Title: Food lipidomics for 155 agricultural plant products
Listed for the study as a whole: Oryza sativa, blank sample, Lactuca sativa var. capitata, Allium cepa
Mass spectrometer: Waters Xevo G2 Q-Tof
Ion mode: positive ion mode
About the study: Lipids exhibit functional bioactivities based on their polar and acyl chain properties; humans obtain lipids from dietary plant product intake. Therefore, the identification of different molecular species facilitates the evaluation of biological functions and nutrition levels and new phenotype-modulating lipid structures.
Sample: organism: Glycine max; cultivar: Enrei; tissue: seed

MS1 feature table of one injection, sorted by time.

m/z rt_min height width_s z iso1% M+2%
906.8054 8.92 3.1e3 20 - - -
1016.8796 8.96 7.3e3 13 1 57 -
901.0453 8.96 6.9e3 15 - - -
989.6681 8.96 5.3e3 11 1 59 108
970.8351 8.96 4.6e3 11 1 90 -
1030.8949 8.96 4.3e3 18 1 92 28
900.0281 8.96 2.4e3 11 - - -
922.7388 8.99 2.4e3 11 - - -
926.8152 9.04 4.8e5 9 1 65 23
862.7838 9.04 7.0e4 11 1 61 19
967.8405 9.04 1.3e4 13 - - -
896.7723 9.04 3.5e3 15 - - -
872.7745 9.04 3.5e3 21 1 65 -
888.8000 9.07 3.3e5 9 1 61 22
824.7686 9.07 2.4e4 9 1 57 -
391.2826 9.07 3.7e3 17 - - -
974.8577 9.07 3.5e3 15 - - -
914.8155 9.10 7.8e4 8 1 64 24
952.8485 9.10 2.9e3 15 - - -
981.8829 9.10 2.4e3 6 - - -
850.7842 9.14 1.9e6 6 1 56 17
876.6980 9.14 3.3e4 11 - - -
876.8012 9.17 4.6e6 9 1 67 20
917.8272 9.17 7.5e4 9 1 61 21
877.9408 9.17 3.2e4 7 - - -
878.6592 9.17 3.0e4 9 - - -
877.1244 9.17 1.5e4 7 - - -
577.5185 9.17 5.3e3 11 - - -
879.6752 9.17 3.6e3 11 - - -
902.7009 9.25 7.3e4 15 - - -
603.5353 9.25 6.1e3 11 - - -
902.8159 9.28 5.2e6 13 1 72 23
903.1913 9.28 1.4e5 9 2 59 -
904.1896 9.28 1.2e5 9 - - -
943.8415 9.28 9.1e4 13 1 63 20
905.1783 9.28 8.8e4 9 - - -
904.9311 9.28 8.7e4 9 - - -
904.6967 9.28 6.2e4 9 - - -
906.1644 9.28 4.0e4 9 - - -
905.4185 9.28 3.6e4 9 2 92 -
904.4308 9.28 3.5e4 11 - - -
906.4041 9.28 2.0e4 9 - - -
906.6563 9.28 8.1e3 9 - - -
902.3977 9.28 5.0e3 13 - - -
991.6869 9.28 4.5e3 9 1 59 109
903.1430 9.32 1.5e4 11 - - -
1018.8976 9.32 7.7e3 13 1 62 19
1032.9158 9.32 4.4e3 17 1 49 31
952.8293 9.35 6.4e3 10 1 92 -
972.8636 9.35 4.6e3 19 1 88 -
864.7975 9.39 4.1e4 8 1 69 -
923.7433 9.39 2.7e3 10 - - -
940.8304 9.42 1.4e4 9 - - -
907.7695 9.42 4.4e3 15 1 63 -
898.7826 9.42 4.0e3 23 1 54 -
929.7018 9.42 3.8e3 13 - - -
928.8294 9.45 5.9e5 15 1 63 22
890.8131 9.45 1.9e5 8 1 64 22
969.8558 9.45 2.1e4 13 1 76 27
998.8691 9.45 2.4e3 14 1 69 -
916.8291 9.49 9.9e4 10 1 65 23
933.7816 9.49 7.8e3 10 1 65 -
874.7761 9.49 3.0e3 23 1 67 -
896.7686 9.53 3.7e3 21 1 55 -
692.6340 9.53 2.8e3 8 - - -
419.3129 9.53 2.7e3 15 1 32 -
921.7808 9.53 2.5e3 8 - - -
706.6482 9.56 9.0e3 10 1 60 20
852.7957 9.59 1.1e4 8 1 60 -
884.7695 9.59 5.4e3 6 - - -
878.8142 9.63 1.1e6 8 1 59 18
954.8461 9.63 1.9e5 8 1 68 24
919.8422 9.63 3.5e4 8 1 58 18
995.8808 9.63 6.3e3 8 1 71 -
904.8292 9.70 2.5e6 11 1 61 18
945.8555 9.70 5.6e4 11 1 70 21
906.7054 9.70 1.2e4 9 - - -
694.6451 9.70 1.2e4 13 1 44 -
905.1566 9.70 8.7e3 9 - - -
1020.9038 9.70 5.4e3 18 - - -
975.8718 9.70 3.2e3 13 1 60 -
397.3809 9.70 3.1e3 11 - - -
1034.9262 9.70 2.9e3 13 - - -
605.5437 9.70 2.3e3 9 - - -
942.8446 9.73 4.4e4 9 1 63 26
910.7870 9.77 3.7e3 14 - - -
980.8642 9.80 7.7e3 19 1 81 -
931.6846 9.80 3.6e3 12 - - -
930.6311 9.80 2.4e3 17 - - -
930.8445 9.84 7.2e5 12 1 63 21
971.8704 9.84 2.4e4 12 1 78 30
951.7802 9.84 3.8e3 8 - - -
1001.8993 9.84 2.8e3 8 - - -
935.8002 9.86 1.1e4 12 1 65 21
1046.9295 9.86 2.7e3 14 1 80 33
968.8597 9.90 4.0e4 8 1 62 25
892.8288 9.90 1.5e4 8 1 56 16
956.8598 9.97 8.5e5 10 1 66 23
997.8857 9.97 2.8e4 10 1 72 19
957.7591 9.97 9.5e3 7 - - -
961.8188 10.00 1.3e4 12 1 66 -
977.7897 10.00 4.6e3 9 - - -
1072.9431 10.00 3.8e3 7 1 65 -
1026.9028 10.00 3.0e3 10 - - -
1000.8899 10.00 2.9e3 20 - - -
1027.8906 10.00 2.2e3 14 1 61 -
918.8443 10.03 3.9e4 9 1 62 24
880.8298 10.06 3.2e3 8 - - -
944.8602 10.09 7.4e4 8 1 66 26
906.8445 10.16 2.8e5 10 1 65 22
982.8745 10.16 8.8e4 8 1 67 27
932.8586 10.20 5.5e5 17 1 66 24
953.7857 10.20 2.3e3 15 - - -
970.8764 10.23 1.1e5 8 1 71 24
937.8156 10.23 1.1e4 12 1 52 20
1011.9002 10.23 3.3e3 8 1 53 -
932.8616 10.26 5.6e5 12 1 65 23
958.7291 10.30 5.1e3 14 - - -
958.8755 10.33 9.2e5 10 1 65 22
999.9004 10.33 2.6e4 10 1 74 29
1029.9372 10.33 2.7e3 13 - - -
963.8304 10.37 1.4e4 10 1 61 19
979.8024 10.37 4.0e3 15 1 93 37
1074.9568 10.37 3.8e3 12 1 76 -
1029.9087 10.37 2.9e3 10 - - -
920.8593 10.39 1.8e4 9 1 70 17
997.8961 10.39 7.1e3 9 - - -
1028.9225 10.39 2.3e3 17 - - -
984.8909 10.48 3.1e5 8 1 69 26
1025.9170 10.48 1.2e4 8 - - -
990.8529 10.48 7.2e3 8 1 33 7
1027.9273 10.48 4.5e3 8 - - -
998.9040 10.48 3.8e3 11 - - -
989.8634 10.51 6.8e3 8 - - -
951.8355 10.51 2.5e3 12 1 71 31
946.8749 10.54 7.1e4 10 1 71 27
972.8904 10.59 1.3e5 9 1 70 26
977.8477 10.59 5.3e3 5 - - -
1014.9217 10.59 4.1e3 9 1 35 -
939.8289 10.63 7.2e3 6 1 56 -
934.8740 10.66 3.0e5 10 1 66 24
1010.9064 10.66 8.7e3 8 1 74 19
960.8890 10.72 6.9e5 9 1 67 24
1001.9126 10.72 1.9e4 12 1 75 33
965.8467 10.72 1.1e4 15 1 73 30
981.8187 10.72 3.6e3 12 1 82 -
1076.9615 10.72 3.0e3 15 1 76 -
1031.9357 10.72 2.8e3 14 - - -
1030.9374 10.72 2.7e3 14 - - -
998.9033 10.75 3.2e4 10 1 73 29
1076.9768 10.75 2.7e3 13 1 82 -
986.9049 10.84 3.5e5 8 1 70 27
1027.9321 10.84 1.3e4 8 1 70 31
991.8609 10.87 1.0e4 8 1 88 25
1007.8344 10.87 3.3e3 9 1 59 -
948.8892 10.92 3.4e4 8 1 65 24
974.9054 10.98 8.4e4 10 1 72 26
979.8596 11.00 5.5e3 9 1 63 21
1012.9200 11.02 3.2e4 7 1 74 28
419.3135 11.07 3.5e3 59 - - -
1000.9193 11.12 3.8e4 9 1 76 26
962.9043 11.17 1.3e5 8 1 72 26
967.8593 11.17 6.4e3 8 1 49 18
968.8623 11.17 3.9e3 11 1 30 12
983.8305 11.17 2.6e3 9 1 58 23
988.9205 11.25 2.6e5 9 1 69 27
993.8767 11.27 1.0e4 10 1 62 -
1029.9474 11.27 9.8e3 10 1 82 27
1009.8514 11.27 3.8e3 11 1 63 -
1014.9371 11.42 3.0e4 8 1 71 29
1019.8958 11.42 2.6e3 6 1 71 27
1055.9629 11.42 2.4e3 10 - - -
1017.9502 11.46 2.4e3 12 1 61 -
976.9215 11.48 1.6e4 8 1 66 26
1007.8925 11.55 2.7e3 10 - - -
392.2865 11.55 2.6e3 56 - - -
898.7826 11.56 2.5e3 12 1 77 -
1002.9366 11.57 2.5e4 8 1 70 25
392.2807 11.57 2.7e3 4 - - -
1043.9675 11.58 2.6e3 11 - - -
896.7651 11.64 2.3e3 3 - - -
419.3143 11.66 4.7e3 48 - - -
149.9316 11.68 2.4e3 118 - - -
392.2869 11.74 2.6e3 29 - - -
900.7972 11.78 2.6e3 10 - - -
898.7790 11.78 2.3e3 8 - - -
990.9403 11.81 2.3e4 10 1 72 27
1016.9574 11.90 2.1e4 9 1 77 29
1021.9076 11.92 2.3e3 6 1 39 -
1197.1284 12.01 4.2e3 8 - - -
1195.1230 12.03 8.7e3 8 1 93 -
392.2831 12.04 2.7e3 5 - - -
899.7853 12.06 2.3e3 3 - - -
147.9314 12.07 2.5e3 157 - - -
900.8012 12.08 2.9e3 2 1 47 -
896.7691 12.08 2.5e3 1 - - -
874.7819 12.08 2.3e3 3 1 33 -
392.2830 12.10 2.5e3 4 - - -
898.7798 12.15 3.1e3 3 - - -
392.2874 12.16 2.5e3 5 1 42 -
